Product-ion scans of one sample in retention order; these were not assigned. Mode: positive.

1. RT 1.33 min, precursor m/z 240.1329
STRONG, >20%: 127.0875, 180.9783, 240.1349
WEAK, <20%: 85.0433, 98.9581, 98.9679, 157.9818, 195.1219

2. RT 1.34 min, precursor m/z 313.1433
STRONG, >20%: 91.0558, 149.0231
WEAK, <20%: 65.0438, 205.0842, 271.9408

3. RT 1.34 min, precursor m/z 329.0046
STRONG, >20%: 98.9844, 174.9914, 253.0014
WEAK, <20%: 250.9950

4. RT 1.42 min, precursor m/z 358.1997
STRONG, >20%: 256.9634, 341.0953
WEAK, <20%: 228.0921, 313.1418, 358.1980

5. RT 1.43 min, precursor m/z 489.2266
STRONG, >20%: 105.0698, 489.2254
WEAK, <20%: 121.0646

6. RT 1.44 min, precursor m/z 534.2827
STRONG, >20%: 489.2280, 534.2855
WEAK, <20%: 105.0716, 113.0646, 119.0531, 129.0558, 249.1130, 369.1691, 383.1443

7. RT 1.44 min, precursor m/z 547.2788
STRONG, >20%: 547.2770
WEAK, <20%: 59.0633, 59.0776, 119.0870, 133.0816, 165.0959, 248.2063, 249.8306, 529.3730, 530.3763

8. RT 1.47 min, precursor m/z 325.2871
STRONG, >20%: 208.1656, 325.2856
WEAK, <20%: 59.0659, 83.0894, 84.0830, 88.1117, 180.1773, 181.0599, 210.1261, 223.1076, 226.1561, 226.1752, 242.1477, 264.9972, 265.1270, 266.1253, 280.0987, 283.1479, 290.1541, 308.1844, 308.2551

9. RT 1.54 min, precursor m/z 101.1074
STRONG, >20%: 59.0637, 101.1096
WEAK, <20%: 55.0567, 56.0589, 60.0453, 84.0897

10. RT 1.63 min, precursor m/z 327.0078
STRONG, >20%: 98.9840, 174.9895, 250.9984, 327.0042
WEAK, <20%: 80.9741, 152.0701, 215.0263, 251.0378

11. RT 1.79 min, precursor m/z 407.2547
STRONG, >20%: 155.0103, 407.2559
WEAK, <20%: 71.0898, 95.0883, 98.9852, 214.9530, 222.8811, 242.9887, 264.1306, 282.0494, 286.9158, 286.9427, 286.9757, 287.0091, 298.0778, 302.9099, 324.1573, 324.1885, 324.9528, 327.3697, 341.0469, 344.9627, 346.9263, 346.9540, 346.9842, 347.0131, 347.0728, 365.1747

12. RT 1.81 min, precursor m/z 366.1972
STRONG, >20%: 88.1169, 201.0357, 279.0950
WEAK, <20%: 223.0987, 279.1181

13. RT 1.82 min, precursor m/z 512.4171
STRONG, >20%: 184.0731, 185.0760, 186.0765
WEAK, <20%: 125.0012, 327.1998, 494.3516, 512.4184

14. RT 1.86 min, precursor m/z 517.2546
STRONG, >20%: 119.0848, 517.2549
WEAK, <20%: 105.0755, 133.0617, 243.1093, 394.8869, 397.1667, 397.1958, 456.9943, 458.2930

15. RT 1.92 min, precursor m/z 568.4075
STRONG, >20%: 510.3541
WEAK, <20%: 184.0735, 492.3429, 568.4075

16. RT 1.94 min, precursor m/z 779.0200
STRONG, >20%: 473.2638, 516.3633, 532.3361, 779.0192
WEAK, <20%: 104.1085, 457.2932, 533.3442

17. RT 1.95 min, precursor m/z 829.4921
STRONG, >20%: 473.2599, 532.3333, 829.4947
WEAK, <20%: 104.1093, 533.3424

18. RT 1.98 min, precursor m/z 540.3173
STRONG, >20%: 104.1089, 540.3248
WEAK, <20%: 162.9388, 203.0088, 262.0766, 433.2076, 532.3470

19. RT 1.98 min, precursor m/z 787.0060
STRONG, >20%: 473.2640, 532.3395, 787.0056

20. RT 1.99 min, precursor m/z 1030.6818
STRONG, >20%: 1030.6846
WEAK, <20%: 104.1078, 184.0732, 473.2575, 492.3478, 510.3559, 524.3674, 532.3384, 982.5795, 1019.7016

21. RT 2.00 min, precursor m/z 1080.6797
STRONG, >20%: 532.3403, 1049.6677, 1080.6787
WEAK, <20%: 104.1095, 473.2720, 510.3499, 533.3434, 613.4476, 1019.6731, 1019.6866, 1020.1036, 1022.7070, 1022.7417, 1022.7595, 1039.1975, 1040.6791, 1041.6309, 1041.7094, 1042.6951, 1042.7130, 1049.6104, 1050.1525, 1050.2124, 1050.6355, 1050.6632, 1050.6912, 1057.6261, 1059.6858

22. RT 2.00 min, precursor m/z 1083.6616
STRONG, >20%: 532.3362, 1083.6671
WEAK, <20%: 104.1019, 104.1098, 473.2563, 473.2732, 474.2578, 533.3179, 533.3456, 613.4594, 613.4750, 1033.6495, 1041.6661, 1041.6953, 1042.6766

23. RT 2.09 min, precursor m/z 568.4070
STRONG, >20%: 184.0731, 510.3551
WEAK, <20%: 492.3437, 568.4078

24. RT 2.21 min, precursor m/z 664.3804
STRONG, >20%: 544.2029, 647.3533, 664.3800
WEAK, <20%: 119.0445, 517.2280, 527.2996, 554.2608, 561.1956, 602.1673, 604.1171

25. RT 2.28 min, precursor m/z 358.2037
STRONG, >20%: 256.9630, 341.0932
WEAK, <20%: 152.0608, 229.0391, 358.1994

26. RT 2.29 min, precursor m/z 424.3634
STRONG, >20%: 239.1498, 407.2567, 407.3357, 424.3580
WEAK, <20%: 71.0835, 88.1145, 89.0591, 133.0860, 155.0136, 177.1151, 180.1755, 221.1317, 259.9770, 303.9807, 308.2625, 323.0086, 325.2850, 341.1305, 364.1440, 389.2632

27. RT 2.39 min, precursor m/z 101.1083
STRONG, >20%: 59.0638, 101.1107
WEAK, <20%: 55.0601, 56.0611, 60.0477, 84.0928

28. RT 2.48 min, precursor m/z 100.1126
STRONG, >20%: 55.0573, 83.0871, 100.1142

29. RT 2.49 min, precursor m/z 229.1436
STRONG, >20%: 54.9429, 127.9550, 168.9836, 187.1080, 229.1444
WEAK, <20%: 88.1127, 95.9631, 127.9008, 128.9722, 168.9768, 172.1075, 188.0131, 211.1199

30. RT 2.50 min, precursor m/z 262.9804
STRONG, >20%: 104.9934, 142.9780, 143.0544, 203.0755, 262.9839
WEAK, <20%: 82.9989, 83.0079, 101.0030, 101.0122, 101.9521, 143.0156, 203.1131

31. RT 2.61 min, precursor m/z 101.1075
STRONG, >20%: 59.0633, 101.1093
WEAK, <20%: 55.0570, 56.0617, 56.0761, 60.0465, 84.0902

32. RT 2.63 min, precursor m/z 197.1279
STRONG, >20%: 113.0346, 113.9521, 114.9542, 152.9286, 154.9751, 155.0849, 155.1202, 155.9819, 169.8923, 197.1271
WEAK, <20%: 59.0619, 69.9600, 71.9397, 72.0459, 77.0421, 80.9511, 113.0510, 113.0680, 113.0746, 114.0960, 114.9630, 115.0977, 139.0205, 154.1050, 154.9055, 155.0950, 155.9688

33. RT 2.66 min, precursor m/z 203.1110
STRONG, >20%: 82.9961, 101.0094, 143.0570
WEAK, <20%: 83.0032, 101.9490

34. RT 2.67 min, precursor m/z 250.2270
STRONG, >20%: 124.0865, 166.1360, 208.1822, 250.2272
WEAK, <20%: 83.0611, 100.1147, 107.0670, 167.1478, 172.9651, 190.1272, 208.1057, 233.1665

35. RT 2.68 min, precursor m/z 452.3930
STRONG, >20%: 239.1504, 452.3889
WEAK, <20%: 73.0663, 88.1133, 89.0628, 100.1105, 133.0843, 217.1058, 271.9409, 329.8901, 392.2240, 399.3220, 435.2791, 435.3593, 435.3805

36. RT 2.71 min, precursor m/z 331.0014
STRONG, >20%: 91.0535, 92.0575, 98.9850, 174.9882, 176.9835, 176.9961, 206.0902, 248.9735, 252.9984, 314.1459, 330.9984
WEAK, <20%: 88.1153, 149.0283, 150.0340, 234.9037, 254.9812, 312.9344

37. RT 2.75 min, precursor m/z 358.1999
STRONG, >20%: 256.9665, 341.0944
WEAK, <20%: 152.0603, 229.0423, 358.1947

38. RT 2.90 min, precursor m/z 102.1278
STRONG, >20%: 60.0481, 102.1303
WEAK, <20%: 58.0699, 60.0850, 74.0994

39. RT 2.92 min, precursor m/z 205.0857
STRONG, >20%: 126.8893, 145.0521, 164.0015, 170.9752
WEAK, <20%: 103.0087, 118.0830, 163.9753, 202.9608

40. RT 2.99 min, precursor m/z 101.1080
STRONG, >20%: 59.0627, 101.1098
WEAK, <20%: 55.0597, 56.0606, 84.0904

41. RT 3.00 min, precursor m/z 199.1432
STRONG, >20%: 98.9632, 98.9748, 116.9487, 157.0959, 157.9742, 158.0114, 199.1455
WEAK, <20%: 57.9397, 58.0686, 113.9850, 126.9656, 138.9659, 140.1025, 157.9526, 158.0244, 158.0493, 180.9808, 181.0074

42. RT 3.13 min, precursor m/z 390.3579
STRONG, >20%: 390.3574
WEAK, <20%: 100.1132, 101.0582, 127.0815, 263.2377, 271.9474, 316.2381, 349.0506, 349.1970, 355.2863, 373.1933, 373.3063

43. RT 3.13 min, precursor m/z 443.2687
STRONG, >20%: 309.2100, 443.2653
WEAK, <20%: 383.2451

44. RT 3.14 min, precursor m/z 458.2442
STRONG, >20%: 324.1828, 327.2902, 458.2425
WEAK, <20%: 145.9759, 157.9775, 205.9981, 322.1659, 398.2150, 398.2338, 440.2332

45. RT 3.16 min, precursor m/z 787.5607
STRONG, >20%: 309.2093, 443.2673, 727.5358, 787.5579
WEAK, <20%: 383.2476, 401.2583, 635.4920, 653.5006

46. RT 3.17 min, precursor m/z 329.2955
STRONG, >20%: 98.9846, 174.9926, 176.9870, 251.0054, 252.9969, 329.2951
WEAK, <20%: 183.0757, 250.9850

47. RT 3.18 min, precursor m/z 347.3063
STRONG, >20%: 329.2941, 330.0224
WEAK, <20%: 97.0987, 98.9849, 226.9706, 255.2589, 273.2726, 330.0127, 347.3090

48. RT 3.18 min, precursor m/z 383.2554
STRONG, >20%: 309.2119, 383.2536
WEAK, <20%: 322.9819, 322.9997, 323.2306

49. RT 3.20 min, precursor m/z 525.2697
STRONG, >20%: 465.2495, 525.2730
WEAK, <20%: 212.9990, 367.2910, 391.2154

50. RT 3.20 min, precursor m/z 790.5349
STRONG, >20%: 309.2099, 446.2431, 790.5322
WEAK, <20%: 446.2746, 727.5295, 728.5414

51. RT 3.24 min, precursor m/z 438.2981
STRONG, >20%: 169.0265, 421.2731, 438.2996
WEAK, <20%: 113.0004

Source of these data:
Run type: standard
Material: lipid standards
Method: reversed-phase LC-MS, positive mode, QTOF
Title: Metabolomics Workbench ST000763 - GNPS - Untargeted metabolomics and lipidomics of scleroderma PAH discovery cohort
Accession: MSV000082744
